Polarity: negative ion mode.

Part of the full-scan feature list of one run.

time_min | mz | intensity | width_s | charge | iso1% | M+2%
4.47 | 813.318 | 2.6e2 | 3 | 1 | 42 | -
4.47 | 617.257 | 1.8e2 | 3 | - | - | -
4.51 | 477.041 | 4.2e3 | 2 | - | - | -
4.51 | 446.038 | 1.6e3 | 3 | - | - | -
4.51 | 478.058 | 1.4e3 | 3 | - | - | -
4.51 | 447.047 | 1.2e3 | 4 | - | - | -
4.51 | 479.059 | 9.8e2 | 4 | 1 | 38 | 12
4.51 | 575.979 | 1.8e2 | 4 | 1 | 41 | -
4.52 | 509.055 | 1.3e2 | 4 | - | - | -
4.52 | 547.001 | 1.1e2 | 4 | - | - | -
4.52 | 449.073 | 9.3e2 | 4 | - | - | -
4.52 | 450.068 | 8.4e2 | 5 | 1 | 20 | -
4.52 | 464.069 | 6.6e2 | 4 | 1 | 18 | 17
4.52 | 979.074 | 1.0e2 | 3 | 1 | 52 | -
4.54 | 739.206 | 1.9e2 | 4 | - | - | -
4.55 | 824.289 | 1.2e2 | 3 | 1 | 79 | -
4.56 | 431.187 | 9.4e2 | 4 | 1 | 25 | 6
4.56 | 510.052 | 1.9e2 | 3 | - | - | -
4.56 | 485.110 | 1.5e2 | 4 | - | - | -
4.56 | 512.048 | 1.3e2 | 2 | - | - | -
4.57 | 530.107 | 3.6e2 | 3 | 1 | 29 | -
4.58 | 753.220 | 1.9e2 | 3 | 1 | 31 | -
4.61 | 578.153 | 2.7e3 | 4 | 1 | 26 | -
4.61 | 1155.321 | 4.4e2 | 3 | 1 | 54 | -
4.61 | 677.078 | 3.5e2 | 3 | 1 | 35 | -
4.61 | 676.073 | 3.5e2 | 5 | - | - | -
4.61 | 675.121 | 1.6e2 | 3 | - | - | -
4.61 | 431.098 | 1.0e2 | 4 | - | - | -
4.63 | 959.374 | 2.9e2 | 4 | 1 | 43 | -
4.64 | 385.114 | 1.6e2 | 4 | 1 | 22 | -
4.64 | 975.370 | 1.3e2 | 3 | - | - | -
4.64 | 960.368 | 1.3e2 | 5 | - | - | -
4.67 | 565.191 | 2.3e2 | 5 | 1 | 30 | -
4.68 | 521.196 | 3.2e2 | 4 | 1 | 26 | -
4.68 | 359.149 | 1.3e2 | 3 | - | - | -
4.69 | 329.137 | 3.1e2 | 4 | 1 | 23 | -
4.69 | 620.119 | 1.0e2 | 4 | 1 | 53 | -
4.72 | 781.290 | 1.9e2 | 4 | 1 | 39 | 19
4.74 | 454.019 | 1.1e2 | 3 | - | - | -
4.76 | 717.276 | 1.3e2 | 8 | 1 | 43 | -
4.79 | 533.163 | 2.3e2 | 5 | 1 | 27 | 12
4.79 | 341.117 | 3.7e2 | 4 | - | - | -
4.79 | 562.062 | 1.4e2 | 4 | 1 | 48 | -
4.79 | 353.107 | 1.1e2 | 5 | - | - | -
4.80 | 389.122 | 2.0e2 | 3 | 1 | 23 | -
4.80 | 463.147 | 1.2e2 | 4 | - | - | -
4.81 | 753.220 | 1.5e2 | 4 | 1 | 43 | 17
4.86 | 965.330 | 1.1e2 | 5 | 1 | 56 | -
4.88 | 703.108 | 5.0e2 | 9 | 1 | 35 | 10
4.88 | 735.071 | 3.6e2 | 9 | - | - | -
4.88 | 510.189 | 2.2e2 | 4 | 1 | 30 | -
4.88 | 743.070 | 1.7e2 | 5 | 1 | 52 | -
4.89 | 732.056 | 2.4e3 | 5 | 1 | 65 | -
4.89 | 436.964 | 2.2e2 | 7 | - | - | -
4.89 | 728.064 | 1.5e2 | 9 | 1 | 57 | -
4.89 | 742.062 | 1.1e2 | 8 | - | - | -
4.89 | 209.044 | 1.1e2 | 4 | - | - | -
4.89 | 737.067 | 1.0e2 | 5 | 1 | 49 | -
4.90 | 223.035 | 2.4e3 | 3 | - | - | -
4.90 | 679.144 | 1.9e3 | 4 | 1 | 30 | -
4.90 | 164.040 | 1.0e3 | 9 | - | - | -
4.90 | 224.062 | 9.7e2 | 5 | - | - | -
4.90 | 179.068 | 5.5e2 | 5 | - | - | -
4.90 | 438.982 | 5.2e2 | 7 | 1 | 30 | -
4.90 | 340.076 | 5.1e2 | 4 | 1 | 23 | -
4.90 | 223.413 | 4.7e2 | 3 | - | - | -
4.90 | 223.512 | 2.4e2 | 3 | - | - | -
4.90 | 165.052 | 2.0e2 | 9 | - | - | -
4.90 | 711.139 | 1.9e2 | 4 | 1 | 32 | -
4.90 | 1073.143 | 1.9e2 | 5 | - | - | -
4.90 | 1017.211 | 1.6e2 | 3 | 1 | 59 | -
4.90 | 649.175 | 1.5e2 | 9 | - | - | -
4.90 | 717.091 | 1.5e2 | 9 | - | - | -
4.90 | 665.138 | 1.2e2 | 9 | 1 | 36 | -
4.90 | 808.302 | 1.1e2 | 5 | - | - | -
4.90 | 677.127 | 4.8e3 | 5 | 1 | 33 | -
4.90 | 208.033 | 6.4e2 | 4 | - | - | -
4.90 | 438.985 | 5.2e2 | 5 | 1 | 30 | -
4.90 | 115.002 | 4.7e2 | 5 | - | - | -
4.90 | 222.052 | 3.5e2 | 6 | - | - | -
4.90 | 701.124 | 3.0e2 | 4 | 1 | 46 | -
4.90 | 149.022 | 2.4e2 | 9 | - | - | -
4.90 | 807.305 | 2.4e2 | 4 | 1 | 58 | -
4.90 | 225.059 | 2.4e2 | 4 | - | - | -
4.90 | 561.122 | 2.4e2 | 4 | 1 | 35 | 27
4.90 | 440.961 | 1.6e2 | 10 | - | - | -
4.90 | 1071.136 | 1.5e2 | 3 | 1 | 79 | -
4.90 | 338.065 | 1.4e2 | 5 | - | - | -
4.90 | 1075.148 | 1.4e2 | 4 | 1 | 40 | 35
4.90 | 695.143 | 1.3e2 | 7 | - | - | -
4.90 | 166.062 | 9.9e1 | 4 | - | - | -
4.90 | 357.130 | 9.6e1 | 2 | - | - | -
4.90 | 147.044 | 9.5e1 | 6 | - | - | -
4.91 | 427.100 | 9.6e2 | 9 | 1 | 24 | 8
4.91 | 730.051 | 5.4e2 | 10 | 1 | 73 | -
4.91 | 734.070 | 4.3e2 | 9 | - | - | -
4.91 | 517.134 | 3.7e2 | 5 | 1 | 28 | -
4.91 | 401.123 | 2.9e2 | 5 | 1 | 24 | -
4.91 | 445.114 | 2.3e2 | 8 | 1 | 30 | -
4.91 | 163.038 | 1.2e2 | 3 | - | - | -
4.91 | 736.071 | 1.2e2 | 3 | - | - | -
4.93 | 394.982 | 1.6e2 | 2 | - | - | -
4.94 | 483.991 | 1.9e2 | 6 | 1 | 22 | -
4.96 | 701.114 | 2.0e2 | 5 | - | - | -
4.97 | 533.168 | 1.3e2 | 6 | - | - | -
4.97 | 526.007 | 9.7e1 | 4 | 1 | 39 | -
4.98 | 223.046 | 1.6e3 | 4 | - | - | -
4.98 | 133.012 | 1.2e3 | 9 | - | - | -
4.98 | 463.935 | 1.6e2 | 7 | - | - | -
4.98 | 526.001 | 1.3e2 | 4 | 1 | 30 | -
4.98 | 702.108 | 1.1e2 | 5 | - | - | -
4.98 | 340.072 | 9.7e1 | 3 | - | - | -
4.99 | 392.977 | 1.4e2 | 5 | - | - | -
5.01 | 465.934 | 1.3e2 | 10 | - | - | -
5.01 | 494.077 | 5.9e2 | 4 | - | - | -
5.01 | 496.079 | 9.9e1 | 5 | - | - | -
5.06 | 357.135 | 1.4e2 | 4 | - | - | -
5.10 | 207.028 | 1.0e2 | 6 | - | - | -
5.11 | 417.109 | 2.5e2 | 4 | - | - | -
5.11 | 418.106 | 1.5e2 | 5 | - | - | -
5.11 | 207.030 | 1.2e2 | 4 | - | - | -
5.12 | 416.100 | 1.1e3 | 5 | - | - | -
5.13 | 469.206 | 2.8e2 | 4 | - | - | -
5.25 | 416.103 | 3.8e2 | 4 | 1 | 20 | 14
5.26 | 466.093 | 1.6e2 | 5 | - | - | -
5.27 | 462.056 | 4.6e3 | 3 | - | - | -
5.27 | 464.076 | 2.4e3 | 3 | - | - | -
5.27 | 463.080 | 2.2e3 | 4 | - | - | -
5.27 | 478.084 | 1.0e3 | 6 | 1 | 20 | 18
5.27 | 561.011 | 2.6e2 | 5 | - | - | -
5.27 | 978.102 | 2.0e2 | 4 | - | - | -
5.27 | 925.194 | 1.6e2 | 4 | 1 | 44 | -
5.27 | 947.176 | 1.1e2 | 4 | 1 | 43 | -
5.27 | 542.046 | 9.6e1 | 4 | - | - | -
5.28 | 465.096 | 3.7e2 | 5 | - | - | -
5.28 | 562.005 | 9.5e1 | 4 | - | - | -
5.29 | 500.153 | 1.2e2 | 6 | - | - | -
5.29 | 501.161 | 1.0e2 | 6 | - | - | -
5.31 | 745.307 | 9.5e1 | 5 | 1 | 45 | -
5.34 | 821.322 | 4.3e2 | 5 | 1 | 45 | 17
5.34 | 777.329 | 1.5e2 | 4 | - | - | -
5.36 | 837.318 | 1.9e2 | 5 | 1 | 39 | -
5.41 | 500.154 | 2.9e2 | 5 | - | - | -
5.43 | 591.161 | 3.4e3 | 5 | - | - | -
5.43 | 592.172 | 1.1e3 | 5 | 1 | 26 | 6
5.44 | 736.090 | 1.7e2 | 5 | 1 | 44 | -
5.44 | 691.085 | 1.7e2 | 4 | 1 | 36 | 48
5.44 | 690.085 | 1.1e2 | 5 | - | - | -
5.45 | 593.178 | 2.7e2 | 5 | 1 | 24 | 10
5.55 | 508.094 | 2.0e2 | 5 | - | - | -
5.55 | 757.227 | 9.7e1 | 7 | 1 | 41 | -
5.71 | 543.171 | 9.6e1 | 7 | 1 | 34 | -
5.73 | 223.061 | 1.3e2 | 5 | - | - | -
5.74 | 691.090 | 1.1e2 | 6 | 1 | 44 | 42
5.75 | 591.165 | 2.1e3 | 6 | 1 | 33 | 8
5.75 | 367.105 | 1.2e2 | 5 | - | - | -
5.76 | 736.094 | 1.6e2 | 7 | 1 | 38 | -
5.77 | 807.309 | 2.3e2 | 6 | 1 | 50 | -
5.85 | 464.103 | 1.3e2 | 5 | - | - | -
5.93 | 835.337 | 1.2e2 | 4 | 1 | 53 | -
5.95 | 575.026 | 3.7e2 | 8 | - | - | -
5.96 | 576.021 | 1.8e2 | 8 | - | - | -
5.97 | 953.223 | 9.9e2 | 6 | 1 | 40 | 37
5.97 | 1486.257 | 3.0e2 | 4 | 1 | 53 | 47
5.97 | 873.265 | 1.4e2 | 5 | 1 | 40 | -
5.97 | 248.848 | 9.7e1 | 5 | - | - | -
5.98 | 476.054 | 5.2e3 | 5 | - | - | -
5.98 | 478.092 | 4.4e3 | 7 | - | - | -
5.98 | 477.083 | 4.3e3 | 6 | - | - | -
5.98 | 476.766 | 2.4e3 | 5 | - | - | -
5.98 | 476.619 | 1.2e3 | 4 | - | - | -
5.98 | 1006.135 | 8.1e2 | 6 | 1 | 43 | 39
5.98 | 556.065 | 4.7e2 | 5 | 1 | 29 | 28
5.98 | 1483.261 | 2.9e2 | 5 | 1 | 147 | 103
5.98 | 975.208 | 2.6e2 | 7 | 1 | 44 | 100
5.98 | 480.102 | 2.6e2 | 8 | - | - | -
5.98 | 1487.257 | 2.0e2 | 5 | 1 | 72 | -
5.98 | 611.974 | 1.8e2 | 6 | 1 | 24 | 87
5.98 | 476.435 | 1.7e2 | 3 | - | - | -
5.98 | 609.980 | 1.2e2 | 5 | - | - | -
5.98 | 1011.146 | 1.2e2 | 7 | - | - | -
5.98 | 998.289 | 1.0e2 | 4 | 1 | 48 | -
5.98 | 1015.143 | 9.5e1 | 5 | - | - | -
5.99 | 479.114 | 5.1e2 | 8 | - | - | -
5.99 | 574.015 | 1.3e2 | 5 | - | - | -
6.01 | 991.184 | 1.0e2 | 6 | - | - | -
6.05 | 430.123 | 1.2e2 | 5 | - | - | -
6.05 | 492.100 | 1.2e3 | 11 | 1 | 21 | 19
6.05 | 430.117 | 1.2e2 | 11 | - | - | -
6.07 | 592.175 | 1.0e2 | 7 | 1 | 34 | -
6.19 | 591.169 | 3.9e2 | 19 | 1 | 35 | -
6.30 | 519.316 | 1.6e2 | 9 | 1 | 40 | -
6.49 | 623.194 | 9.9e1 | 8 | 1 | 36 | -
6.71 | 506.119 | 9.7e1 | 3 | - | - | -
6.79 | 444.137 | 1.3e2 | 10 | - | - | -
8.94 | 530.085 | 3.9e2 | 20 | 1 | 30 | 7
8.94 | 510.030 | 1.6e2 | 7 | - | - | -
8.94 | 512.029 | 9.9e1 | 14 | 1 | 34 | 20
9.07 | 510.028 | 1.0e2 | 3 | - | - | -
11.57 | 265.148 | 1.2e2 | 26 | - | - | -
